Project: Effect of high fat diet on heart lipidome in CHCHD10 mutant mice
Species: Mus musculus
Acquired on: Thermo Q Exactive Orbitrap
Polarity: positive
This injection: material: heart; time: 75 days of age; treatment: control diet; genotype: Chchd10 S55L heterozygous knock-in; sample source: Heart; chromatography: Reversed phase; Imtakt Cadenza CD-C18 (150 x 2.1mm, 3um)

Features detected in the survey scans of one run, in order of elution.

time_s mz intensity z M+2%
928 512.503 2.5e5 - -
929 882.598 2.8e6 1 23
929 908.533 4.0e5 - -
929 924.503 3.0e5 - -
930 791.479 7.8e5 1 -
930 468.513 4.6e5 1 -
930 846.525 2.8e5 - -
930 928.592 2.5e5 - -
930 610.183 2.5e5 - -
930 482.405 2.2e5 - -
930 570.366 2.1e5 - -
931 747.517 3.0e6 1 23
931 715.575 7.3e5 1 -
931 785.468 5.6e5 1 -
931 929.593 2.6e5 - -
932 887.561 1.5e6 1 16
932 720.496 1.1e6 1 -
932 618.511 6.6e5 - -
932 1046.658 6.0e5 1 -
932 810.500 4.9e5 - -
933 904.589 3.2e6 1 19
933 627.534 2.7e6 1 12
933 909.545 1.9e6 1 18
933 741.553 1.3e6 1 11
933 1197.745 9.1e5 1 -
933 1167.702 6.9e5 1 30
933 742.476 2.6e5 - -
933 547.402 2.4e5 - -
933 899.496 2.3e5 - -
933 590.482 2.0e5 - -
933 793.493 2.0e5 - -
935 553.389 2.1e6 1 7
935 766.553 8.7e5 - -
935 313.273 7.3e5 1 -
935 575.444 5.9e5 1 -
935 931.528 4.9e5 1 -
935 794.533 3.8e5 - -
935 589.461 3.6e5 1 -
935 925.517 3.4e5 1 -
936 890.573 3.0e6 1 15
